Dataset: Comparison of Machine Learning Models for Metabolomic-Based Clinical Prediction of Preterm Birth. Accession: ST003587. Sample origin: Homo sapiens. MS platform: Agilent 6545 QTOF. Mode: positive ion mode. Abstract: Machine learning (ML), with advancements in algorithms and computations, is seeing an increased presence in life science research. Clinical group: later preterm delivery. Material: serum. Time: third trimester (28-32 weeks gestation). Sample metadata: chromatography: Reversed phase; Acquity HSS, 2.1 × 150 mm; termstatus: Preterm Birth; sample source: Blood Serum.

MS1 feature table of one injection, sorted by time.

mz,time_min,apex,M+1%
223.096,7.23,1.9e3,-
181.085,7.23,1.8e3,-
466.314,7.23,1.3e3,28
353.192,7.23,8.4e2,-
252.635,7.23,5.7e2,-
488.298,7.24,1.5e3,28
391.208,7.24,1.0e3,32
521.310,7.24,8.5e2,-
217.119,7.24,1.2e3,-
263.088,7.24,5.1e2,-
339.177,7.25,2.0e3,14
531.282,7.25,7.8e2,-
313.160,7.25,6.5e2,-
499.799,7.25,6.5e2,-
145.122,7.25,5.3e2,-
358.181,7.25,5.3e2,-
309.166,7.26,3.0e3,15
375.220,7.26,1.0e3,48
175.080,7.26,1.0e3,-
230.144,7.26,9.5e2,36
172.028,7.26,2.0e3,-
170.083,7.26,1.8e3,23
313.096,7.26,1.7e3,16
521.262,7.26,1.5e3,-
57.069,7.26,1.3e3,-
293.135,7.26,1.3e3,-
490.221,7.26,9.8e2,-
239.132,7.26,9.2e2,-
521.811,7.26,5.6e2,-
150.072,7.27,1.4e3,-
327.140,7.27,1.3e3,-
265.140,7.27,1.1e3,-
538.252,7.27,1.1e3,-
291.156,7.27,8.6e2,-
246.118,7.27,7.1e2,-
190.001,7.27,6.3e2,-
397.182,7.27,5.8e2,-
459.290,7.27,5.1e2,-
371.098,7.27,5.1e2,-
364.117,7.27,4.9e2,-
127.112,7.27,3.7e3,10
345.223,7.27,2.8e3,18
188.000,7.27,1.7e3,-
109.101,7.27,1.0e3,-
255.115,7.27,8.8e2,-
405.078,7.27,6.8e2,-
388.087,7.27,5.9e2,-
318.075,7.27,5.3e2,-
208.169,7.28,1.5e3,-
112.990,7.28,5.0e2,-
191.105,7.29,5.4e2,-
499.250,7.30,2.8e3,21
543.323,7.30,6.4e2,-
418.234,7.30,5.2e2,-
219.173,7.31,9.6e2,-
565.336,7.31,5.1e2,-
265.176,7.31,3.0e3,-
91.504,7.31,1.2e3,-
389.249,7.32,2.9e3,-
247.130,7.32,2.8e3,13
433.275,7.32,2.1e3,-
96.960,7.32,6.9e2,-
219.098,7.32,5.9e2,-
165.127,7.34,5.0e2,-
255.156,7.35,2.0e3,-
193.119,7.35,1.5e3,-
477.300,7.35,1.2e3,-
156.578,7.35,6.2e2,-
329.194,7.35,5.6e2,-
167.142,7.35,4.9e2,-
118.122,7.35,5.6e2,-
163.075,7.36,1.1e3,-
70.991,7.36,7.0e2,-
307.114,7.36,6.8e2,-
277.139,7.36,1.9e3,16
239.126,7.36,1.5e3,-
84.959,7.36,1.5e3,-
337.198,7.36,8.8e2,-
275.124,7.36,8.1e2,-
123.080,7.36,6.0e2,-
323.079,7.36,6.0e2,-
269.078,7.37,6.4e2,-
259.129,7.37,5.8e2,-
159.554,7.37,5.5e2,-
153.554,7.37,4.9e2,-
355.143,7.37,2.5e3,19
249.109,7.37,2.4e3,-
311.182,7.37,2.3e3,16
210.079,7.37,2.2e3,-
169.053,7.37,1.9e3,-
390.249,7.37,1.9e3,22
243.054,7.37,1.8e3,-
355.210,7.37,1.8e3,30
271.050,7.37,1.7e3,-
216.097,7.37,1.6e3,-
206.088,7.37,1.2e3,-
90.976,7.37,1.1e3,-
463.190,7.37,1.1e3,-
226.052,7.37,9.8e2,-
220.934,7.37,8.3e2,-
215.059,7.37,8.0e2,-
256.085,7.37,7.5e2,-
175.071,7.37,7.2e2,-
299.150,7.37,6.9e2,-
340.178,7.37,6.8e2,-
237.040,7.37,6.2e2,-
411.176,7.37,5.8e2,-
288.920,7.37,5.7e2,-
245.051,7.37,5.6e2,-
231.097,7.37,5.1e2,-
90.507,7.38,3.1e3,-
391.207,7.38,1.7e3,25
233.113,7.38,1.2e3,-
199.180,7.38,6.7e2,-
91.007,7.38,5.8e2,-
337.161,7.38,2.0e3,20
69.994,7.38,1.5e3,-
101.949,7.38,1.4e3,-
296.255,7.38,8.3e2,-
521.325,7.38,7.5e2,-
221.161,7.38,7.1e2,-
158.153,7.40,8.3e2,-
205.143,7.40,6.0e2,-
387.204,7.40,8.4e2,-
400.169,7.40,5.2e2,-
150.072,7.41,3.2e3,18
402.168,7.41,1.1e3,26
129.057,7.41,7.4e2,-
365.192,7.41,5.2e2,-
367.172,7.41,2.4e3,-
230.248,7.41,9.8e2,-
128.115,7.41,5.2e2,-
57.069,7.42,2.1e3,-
307.100,7.42,9.4e2,-
605.355,7.42,8.3e2,-
397.182,7.42,7.6e2,-
315.163,7.42,7.1e2,-
231.143,7.42,5.8e2,-
318.167,7.42,5.0e2,-
304.114,7.42,3.1e3,-
325.092,7.42,1.4e3,-
357.192,7.43,9.9e2,38
260.931,7.43,7.9e2,-
376.183,7.43,6.3e2,-
410.069,7.43,4.9e2,-
230.144,7.43,3.3e3,32
188.000,7.43,3.2e3,9
107.966,7.43,3.1e3,-
388.087,7.43,2.8e3,12
240.129,7.43,2.7e3,26
248.117,7.43,2.3e3,32
356.194,7.43,2.0e3,40
365.124,7.43,1.8e3,19
405.077,7.43,1.8e3,-
109.101,7.43,1.7e3,-
475.256,7.43,1.6e3,26
243.941,7.43,1.2e3,-
321.084,7.43,1.1e3,-
223.049,7.43,1.1e3,-
145.122,7.43,8.9e2,-
374.166,7.43,8.1e2,-
623.229,7.43,8.0e2,-
191.996,7.43,8.0e2,-
589.249,7.43,6.8e2,-
249.111,7.43,6.6e2,-
352.198,7.43,6.5e2,-
361.127,7.43,5.8e2,-
305.910,7.43,5.8e2,-
283.128,7.43,5.2e2,-
287.131,7.43,5.1e2,-
326.117,7.43,5.0e2,-
481.274,7.44,3.6e3,23
355.194,7.44,2.5e3,38
349.156,7.44,1.7e3,-
456.283,7.44,1.7e3,38
183.069,7.44,1.7e3,-
257.106,7.44,1.4e3,-
482.738,7.44,1.2e3,63
140.068,7.44,1.0e3,-
525.255,7.44,7.1e2,-
277.921,7.44,6.5e2,-
245.620,7.44,6.4e2,-
259.135,7.44,5.2e2,-
350.212,7.44,5.1e2,-
473.064,7.44,5.0e2,-
371.098,7.45,3.1e3,13
263.123,7.45,2.4e3,-
319.082,7.45,1.7e3,-
366.181,7.45,1.3e3,37
369.188,7.45,1.1e3,-
488.225,7.45,9.8e2,-
606.239,7.45,8.4e2,-
456.074,7.45,7.6e2,-
179.070,7.45,6.7e2,-
401.218,7.45,5.9e2,-
305.115,7.45,5.5e2,-
192.944,7.45,5.3e2,-
276.156,7.45,2.0e3,-
512.203,7.45,1.4e3,25
373.663,7.45,1.1e3,-
511.233,7.45,9.3e2,-
453.207,7.45,8.0e2,-
574.172,7.45,7.0e2,-
393.079,7.45,5.7e2,-
423.197,7.46,5.8e2,-
313.096,7.46,9.4e2,-
252.128,7.46,6.0e2,-
170.083,7.47,3.1e3,17
290.268,7.47,1.3e3,-
387.234,7.47,1.2e3,-
112.990,7.47,8.6e2,-
325.163,7.47,6.5e2,-
98.975,7.47,5.1e2,-
245.114,7.47,2.6e3,-
175.080,7.47,1.4e3,-
185.153,7.47,5.2e2,-
318.075,7.48,1.6e3,-
392.728,7.48,1.4e3,67
369.223,7.48,8.4e2,-
409.182,7.48,7.3e2,-
155.107,7.48,6.0e2,-
314.200,7.48,5.6e2,-
361.197,7.48,5.2e2,-
172.028,7.48,2.5e3,-
310.200,7.48,1.6e3,19
292.189,7.48,1.2e3,-
343.207,7.48,1.2e3,29
289.139,7.48,1.0e3,-
211.169,7.48,8.0e2,-
417.160,7.48,7.0e2,-
281.135,7.49,1.5e3,-
431.260,7.49,9.9e2,-
364.117,7.49,8.2e2,-
385.182,7.49,6.3e2,-
299.181,7.49,6.2e2,-
304.150,7.49,5.3e2,-
365.155,7.49,5.0e2,-
313.197,7.50,2.9e3,-
315.176,7.50,1.2e3,-
359.202,7.50,1.1e3,-
284.154,7.50,9.6e2,-
283.653,7.50,6.9e2,-
150.090,7.50,6.4e2,-
255.156,7.50,5.4e2,-
333.184,7.50,5.4e2,-
293.135,7.50,2.4e3,19
293.171,7.50,1.6e3,-
307.150,7.50,8.2e2,-
353.155,7.50,5.1e2,-
233.151,7.51,1.0e3,-
259.128,7.51,8.9e2,-
263.161,7.51,3.0e3,18
261.144,7.51,9.3e2,-
271.151,7.51,5.0e2,-
311.145,7.52,1.3e3,-
151.566,7.52,5.4e2,-
217.119,7.52,1.4e3,-
288.289,7.52,7.1e2,-
475.285,7.52,5.9e2,-
295.187,7.53,2.0e3,-
211.130,7.53,1.5e3,-
233.105,7.53,2.1e3,14
403.229,7.54,9.7e2,-
184.169,7.56,3.0e3,12
440.767,7.56,8.4e2,-
506.806,7.56,7.3e2,40
594.357,7.56,5.7e2,-
244.263,7.56,4.9e2,-
232.601,7.56,8.0e2,-
212.088,7.56,7.5e2,-
402.247,7.56,6.4e2,-
272.257,7.56,6.4e2,-
396.741,7.56,5.4e2,-
367.210,7.57,2.1e3,21
484.292,7.57,1.7e3,49
295.151,7.57,1.3e3,-
725.463,7.57,7.1e2,-
528.820,7.57,6.7e2,-
769.489,7.57,5.6e2,-
393.187,7.57,3.4e3,17
440.266,7.57,1.9e3,-
418.252,7.57,1.7e3,36
309.144,7.57,8.1e2,-
451.228,7.57,7.2e2,-
462.278,7.58,1.7e3,16
506.305,7.58,1.4e3,-
396.240,7.58,1.3e3,-
259.093,7.58,9.7e2,-
550.330,7.58,9.6e2,55
572.344,7.58,9.0e2,-
681.437,7.58,7.6e2,37
374.226,7.58,7.7e2,-
219.135,7.58,5.3e2,-
302.214,7.59,7.8e2,-
447.255,7.59,6.2e2,-
68.993,7.59,1.7e3,-
528.318,7.59,1.2e3,-
462.780,7.60,7.6e2,36
637.411,7.60,6.3e2,-
239.125,7.61,2.3e3,-
423.196,7.61,7.9e2,-
199.132,7.61,6.5e2,-
148.562,7.61,7.5e2,-
239.161,7.62,5.8e2,-
289.177,7.63,1.2e3,-
177.006,7.63,5.7e2,-
409.218,7.64,1.3e3,23
421.182,7.64,1.2e3,-
304.284,7.64,1.1e3,-
491.281,7.64,5.0e2,-
335.182,7.65,1.8e3,22
172.169,7.66,1.1e3,-
133.557,7.66,5.3e2,-
288.289,7.66,2.0e3,20
249.109,7.67,9.9e2,-
98.097,7.68,1.0e3,-
81.520,7.68,9.4e2,-
267.156,7.68,7.8e2,-
277.140,7.68,3.4e3,16
244.263,7.68,1.4e3,-
349.161,7.69,5.0e2,-
203.104,7.70,1.3e3,-
289.141,7.70,1.1e3,-
206.117,7.71,1.4e3,-
356.211,7.71,9.6e2,-
181.122,7.71,6.9e2,-
268.187,7.71,2.0e3,-
343.294,7.71,9.6e2,-
279.156,7.72,3.7e3,15
163.038,7.72,7.4e2,-
253.140,7.72,2.5e3,11
231.063,7.72,2.1e3,-
285.257,7.72,2.0e3,28
519.291,7.72,5.9e2,-
288.644,7.72,5.1e2,-
397.182,7.73,1.0e3,-
241.177,7.73,6.3e2,-
297.130,7.73,6.9e2,-
259.093,7.74,2.4e3,12
89.507,7.74,2.7e3,-
271.189,7.74,1.7e3,15
180.101,7.74,8.0e2,-
333.165,7.74,6.9e2,-
289.200,7.75,1.5e3,-
162.127,7.75,5.3e2,-
355.172,7.75,5.1e2,-
184.591,7.75,7.5e2,-
329.195,7.77,5.4e2,-
302.268,7.78,8.2e2,-
441.208,7.78,1.2e3,23
363.213,7.78,1.0e3,-
316.187,7.79,6.3e2,-
263.161,7.80,1.9e3,22
437.176,7.80,6.9e2,-
125.986,7.81,3.4e3,-
84.959,7.81,1.6e3,-
172.169,7.82,1.0e3,-
485.234,7.82,4.9e2,-
242.284,7.82,1.6e3,20
313.161,7.83,9.2e2,-
122.964,7.83,6.0e2,-
244.263,7.84,2.0e3,20
281.172,7.84,1.1e3,-
119.067,7.84,6.7e2,-
180.136,7.85,2.1e3,-
391.207,7.85,4.9e2,-
250.114,7.85,9.3e2,-
139.581,7.85,5.3e2,-
253.177,7.86,2.6e3,19
209.114,7.86,7.6e2,-
251.124,7.87,2.0e3,-
132.004,7.87,1.8e3,-
304.284,7.87,3.4e3,-
200.164,7.87,6.7e2,-
393.187,7.87,6.4e2,-
247.166,7.87,5.8e2,-
461.271,7.87,5.4e2,-
411.197,7.88,2.5e3,19
293.135,7.88,7.7e2,-
579.363,7.89,1.2e3,31
223.063,7.89,5.7e2,-
262.177,7.89,5.7e2,-
535.338,7.89,1.7e3,-
623.390,7.90,8.0e2,-
492.319,7.90,5.2e2,-
447.290,7.90,3.1e3,23
359.239,7.90,2.4e3,23
403.265,7.91,3.7e3,20
557.339,7.91,1.1e3,65
535.827,7.91,7.9e2,-
344.182,7.91,6.1e2,-
322.200,7.91,1.6e3,-
147.031,7.91,1.0e3,-
579.853,7.91,5.6e2,-
295.151,7.92,2.1e3,15
601.365,7.92,6.7e2,-
491.802,7.93,7.0e2,-
491.314,7.93,2.4e3,-
513.313,7.94,1.2e3,56
309.165,7.94,1.1e3,-
